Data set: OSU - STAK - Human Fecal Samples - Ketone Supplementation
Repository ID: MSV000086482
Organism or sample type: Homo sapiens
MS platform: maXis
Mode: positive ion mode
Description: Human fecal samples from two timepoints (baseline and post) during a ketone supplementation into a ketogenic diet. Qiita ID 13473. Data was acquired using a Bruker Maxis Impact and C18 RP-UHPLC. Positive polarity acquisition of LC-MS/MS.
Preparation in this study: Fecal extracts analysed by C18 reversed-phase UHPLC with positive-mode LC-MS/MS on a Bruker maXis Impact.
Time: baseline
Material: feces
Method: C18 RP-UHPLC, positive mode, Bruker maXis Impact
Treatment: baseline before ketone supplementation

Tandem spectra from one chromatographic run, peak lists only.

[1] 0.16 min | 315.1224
strong (>30%): 149.060
medium (5-30%): 105.035 150.066
weak (<5%): 81.072

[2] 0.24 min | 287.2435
strong (>30%): 100.077 171.149
medium (5-30%): 84.082 86.099 101.080 112.114 175.119
weak (<5%): 108.045 110.070 115.087 116.070 126.056 129.104 130.089 132.102 138.056 147.091 155.083 156.077 158.092 172.151 287.245

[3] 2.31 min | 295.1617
strong (>30%): 136.076
medium (5-30%): 91.056 119.050 137.079
weak (<5%): 84.082 110.073 118.065 120.052 139.034 187.126 195.088 237.112

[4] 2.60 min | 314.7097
strong (>30%): 105.034 149.059
medium (5-30%): 72.085 84.083 86.099 106.037 110.073 129.101 130.088 150.064
weak (<5%): 109.100 111.071 120.081 125.070 136.074 138.071 159.116 175.115 188.067 221.098 225.098 298.104

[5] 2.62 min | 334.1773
strong (>30%): 149.059
medium (5-30%): 86.098 105.035 120.082 150.063 157.133 173.128
weak (<5%): 84.084 101.073 102.056 109.104 110.073 129.102 137.098 143.119 167.084 171.107 191.032 197.130 207.125 213.093 226.118

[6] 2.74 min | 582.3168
strong (>30%): 129.102 582.318
medium (5-30%): 84.083 130.105 186.123 198.123 199.070 215.139 216.133 234.143 255.145 273.156 274.157 321.178 337.106 378.198 445.236 455.229 473.236 477.261 574.283
weak (<5%): 268.165

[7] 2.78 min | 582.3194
strong (>30%): 129.102 337.104
medium (5-30%): 72.085 84.082 86.098 110.073 156.075 181.062 186.120 215.138 216.133 234.144 255.140 268.163 273.156 295.113 295.147 301.070 321.172 445.251 473.236 582.316

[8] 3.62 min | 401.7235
strong (>30%): 83.054 86.098 87.045 89.061 99.047 116.069 120.079 133.084 141.101 150.103 155.073 157.084 253.096 287.149 303.141 305.160 331.169 347.171 349.185 375.196 391.191 393.200

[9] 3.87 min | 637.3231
strong (>30%): 343.165 344.172 637.323
medium (5-30%): 345.175 469.259 470.263 510.220 512.243 513.240 633.842 634.345
weak (<5%): 180.103 195.089 337.110 346.175 468.249 511.220 611.323 611.828 634.845 635.309

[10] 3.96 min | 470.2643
strong (>30%): 345.180 468.305 470.264
medium (5-30%): 86.098 110.072 126.093 156.077 166.086 178.086 180.102 195.086 199.179 209.078 253.109 285.157 303.167 327.169 344.175 346.183 437.228
weak (<5%): 181.102 281.138

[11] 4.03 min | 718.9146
strong (>30%): 89.061 133.086 177.111
medium (5-30%): 87.046 131.069 137.058 155.070 221.137 243.123 261.132 283.177 287.148 305.154 331.177 349.183 375.203 393.209 437.236 438.235 481.265 525.285 613.344

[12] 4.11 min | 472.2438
strong (>30%): 180.101
medium (5-30%): 168.063 168.100 181.104 303.171 345.140 347.160 348.164 469.311
weak (<5%): 108.082 124.077 156.077 166.085 182.108 304.173 423.309

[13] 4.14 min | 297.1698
strong (>30%): 126.091 164.069 211.121 271.143 285.160
medium (5-30%): 83.088 96.082 110.061 124.075 125.084 136.075 166.089 180.103 212.129 225.137 226.143 239.154 269.128 270.135 283.144 284.150 286.161

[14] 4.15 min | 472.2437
strong (>30%): 180.101
medium (5-30%): 168.065 168.101 181.104 303.170 345.143 347.159
weak (<5%): 124.076 293.185 304.168 346.148 348.165 469.306

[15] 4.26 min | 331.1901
strong (>30%): 105.035 149.059
medium (5-30%): 79.057 105.071 113.059 114.128 123.046 123.081 147.045 150.061 161.059 163.074 168.143 173.096 187.074 331.189
weak (<5%): 95.086 106.038 112.075 131.083 145.101 180.101

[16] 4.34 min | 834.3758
strong (>30%): 180.101
medium (5-30%): 181.105 305.186 530.196 531.203
weak (<5%): 126.091 303.168

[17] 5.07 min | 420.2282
strong (>30%): 295.143
medium (5-30%): 130.065 166.085 180.101 296.146
weak (<5%): 280.117 297.149 303.170

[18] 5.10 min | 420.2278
strong (>30%): 295.142
medium (5-30%): 130.065 166.085 180.101 296.147
weak (<5%): 123.081 131.071 135.116 179.106 195.089 297.153

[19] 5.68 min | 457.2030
strong (>30%): 413.264 414.269
medium (5-30%): 123.042 123.081 137.057 195.087 415.276 431.273
weak (<5%): 99.041 125.057 133.103 151.075 153.091 159.118 165.052 165.124 181.088 183.061 193.086 197.079 199.147 269.132

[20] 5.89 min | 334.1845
strong (>30%): 149.059
medium (5-30%): 85.067 97.067 105.034 121.101 150.062 151.071 169.084
weak (<5%): 95.090 106.036 111.082 113.060

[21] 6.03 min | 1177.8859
strong (>30%): 357.278
medium (5-30%): 358.281 375.289 785.593
weak (<5%): 339.267 359.284 376.291 767.584 786.597

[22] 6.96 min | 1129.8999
strong (>30%): 359.293
medium (5-30%): 341.283 360.298
weak (<5%): 163.149 169.122 177.163 209.149 223.168 249.183 277.215 323.271 342.285

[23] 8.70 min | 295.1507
strong (>30%): 116.108 119.086 123.080 125.096 133.102 146.995 179.067 293.137 295.153

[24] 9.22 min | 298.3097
strong (>30%): 298.308
medium (5-30%): 60.048 95.087 97.066 97.103 109.065 111.046 111.081 111.115 116.983 119.084 121.100 122.067 123.081 131.082 135.115 137.096 161.104 167.069 179.109 195.137 296.294

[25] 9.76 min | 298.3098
strong (>30%): 298.309
medium (5-30%): 60.049 85.104 95.087 107.084 109.067 109.101 111.045 121.064 123.081 135.118 137.096 149.132 165.089 193.122 256.259
weak (<5%): 105.071 111.078 113.061 116.105 139.074 151.073

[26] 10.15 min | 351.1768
strong (>30%): 123.079 123.117 163.072 223.095 235.091 277.142 284.292 293.138 349.163 349.194 351.173
medium (5-30%): 71.088 97.066 109.100 123.041 141.090 179.067 181.081 193.084 209.077 237.111 291.121

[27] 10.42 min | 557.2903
strong (>30%): 123.041 181.084 195.088
medium (5-30%): 97.066 113.059 121.063 123.080 137.059 139.075 183.063 193.082 197.077 209.078 221.114 223.093 237.109 239.087 253.102 267.120 295.150 311.146 313.156

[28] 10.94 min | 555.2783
strong (>30%): 123.042 137.057 177.088 179.068 181.083 193.083 195.091 197.078 209.077 237.110 251.125 255.118 295.114 295.150 311.145
medium (5-30%): 221.114 223.094 235.127 239.088 253.139 267.119 553.273

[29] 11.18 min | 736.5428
strong (>30%): 74.099
medium (5-30%): 123.042 137.058 181.082 197.077 209.076 255.118
weak (<5%): 75.103 179.065 193.082 195.095 211.093 237.109 269.139 323.148 329.159 343.169 353.155 381.185 385.184 387.195 736.546

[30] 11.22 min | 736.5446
strong (>30%): 74.099
medium (5-30%): 123.043 137.057 181.083 193.083 195.099 197.077 207.099 209.079 211.094 237.110 239.125 255.121 267.122 271.117 285.132 325.161 329.155 341.155 385.188 387.203 403.195
